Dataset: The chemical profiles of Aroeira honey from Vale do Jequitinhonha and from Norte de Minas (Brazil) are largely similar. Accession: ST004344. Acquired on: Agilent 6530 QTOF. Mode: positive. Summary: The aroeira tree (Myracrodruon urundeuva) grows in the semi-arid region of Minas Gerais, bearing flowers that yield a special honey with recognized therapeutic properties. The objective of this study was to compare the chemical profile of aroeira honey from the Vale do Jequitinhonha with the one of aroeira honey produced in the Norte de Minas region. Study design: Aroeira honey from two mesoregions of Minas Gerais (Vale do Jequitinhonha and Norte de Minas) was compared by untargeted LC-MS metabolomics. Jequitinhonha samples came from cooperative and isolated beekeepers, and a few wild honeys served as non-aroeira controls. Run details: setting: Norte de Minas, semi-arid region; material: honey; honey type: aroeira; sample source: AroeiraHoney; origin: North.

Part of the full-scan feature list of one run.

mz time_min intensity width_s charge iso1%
301.141 9.17 5.6e4 3 1 16
373.184 9.17 1.4e4 4 1 21
227.126 9.17 1.4e4 5 1 11
106.066 9.17 7.1e3 3 - -
244.097 9.17 6.7e3 5 - -
153.128 9.20 2.1e4 4 1 13
435.236 9.20 2.0e4 5 1 36
263.073 9.20 1.9e4 4 1 11
513.214 9.20 1.5e4 4 1 22
107.085 9.20 1.2e4 5 - -
467.188 9.20 1.0e4 4 1 28
321.031 9.20 9.8e3 4 1 13
181.107 9.20 8.4e3 4 2 20
172.102 9.20 6.3e3 4 2 23
509.172 9.20 6.0e3 3 - -
279.046 9.20 5.9e3 4 1 17
455.210 9.20 5.4e3 4 - -
478.232 9.20 5.4e3 4 1 22
561.115 9.20 5.3e3 3 1 25
211.131 9.20 2.1e5 5 1 11
451.215 9.20 1.6e5 4 1 22
461.243 9.20 5.2e4 4 1 23
273.102 9.20 4.9e4 4 1 13
135.117 9.20 2.5e4 5 1 13
190.112 9.20 1.9e4 4 2 28
209.086 9.20 1.5e4 4 1 9
257.124 9.20 1.2e4 5 1 29
127.007 9.20 1.1e4 4 1 7
325.073 9.20 9.9e3 4 1 13
445.265 9.20 7.7e3 5 1 36
208.122 9.20 5.2e3 3 2 34
195.157 9.21 6.2e3 6 1 21
229.097 9.24 1.2e4 4 1 18
225.110 9.25 2.3e4 4 1 13
285.123 9.27 5.2e3 5 1 18
209.115 9.28 2.3e4 5 - -
106.065 9.30 7.6e3 5 - -
144.081 9.36 2.2e4 4 1 13
191.002 9.36 6.4e3 5 - -
265.003 9.36 6.3e3 4 - -
135.044 9.37 1.1e5 4 1 10
225.014 9.37 1.5e4 5 1 14
399.042 9.37 6.5e3 4 1 24
218.997 9.38 7.9e3 5 1 12
107.050 9.38 7.0e3 5 - -
194.974 9.38 6.8e3 5 1 21
359.133 9.39 5.2e3 3 - -
409.184 9.40 5.7e3 4 1 26
373.184 9.41 6.0e3 5 1 27
273.123 9.42 5.3e3 5 1 19
393.210 9.42 1.7e4 4 1 17
333.108 9.45 1.2e4 20 1 26
323.110 9.46 1.2e4 4 1 20
333.152 9.47 2.0e4 4 1 16
287.140 9.48 2.0e4 4 1 18
273.095 9.48 9.5e3 7 - -
409.184 9.51 1.4e4 5 1 23
272.092 9.52 2.0e4 4 - -
283.108 9.52 1.7e4 41 - -
128.071 9.55 5.7e3 5 - -
323.111 9.58 6.0e3 4 1 20
473.193 9.58 5.1e3 7 1 24
144.044 9.59 2.8e4 5 1 13
190.050 9.59 1.6e4 4 1 13
457.197 9.63 1.2e4 13 1 31
144.081 9.63 4.3e4 5 1 11
146.060 9.63 8.1e3 5 1 17
144.175 9.68 2.5e4 11 1 12
171.091 9.69 6.0e3 5 1 18
199.086 9.70 1.1e4 4 - -
181.076 9.70 7.6e3 4 1 14
309.124 9.71 1.2e4 4 1 29
169.076 9.72 1.5e5 4 1 12
513.159 9.77 7.5e3 4 1 24
371.168 9.80 1.4e4 4 1 18
437.236 9.81 1.6e4 4 1 22
351.105 9.82 5.9e4 5 1 18
121.064 9.82 2.6e4 5 1 11
243.113 9.82 1.2e4 4 1 20
367.079 9.82 5.9e3 5 1 20
311.113 9.82 5.7e3 5 1 25
384.156 9.85 1.2e4 4 1 26
457.198 9.88 1.1e4 5 1 32
273.123 9.88 8.2e3 5 - -
339.135 9.90 3.2e4 4 1 26
377.179 9.92 1.4e4 4 1 18
174.055 9.92 1.2e4 4 1 15
149.096 9.93 5.4e3 5 1 16
249.110 9.94 1.4e4 5 1 12
209.117 9.94 7.3e3 6 - -
499.143 9.94 7.0e3 5 1 25
135.044 9.96 5.3e3 6 - -
337.090 9.96 8.7e3 5 1 16
360.106 9.97 5.9e3 4 1 28
295.145 10.00 2.7e4 4 1 23
324.123 10.01 1.4e4 4 1 22
158.060 10.01 8.1e3 5 - -
307.144 10.01 5.0e3 6 1 35
317.121 10.03 1.4e4 5 1 16
130.065 10.04 7.0e3 14 - -
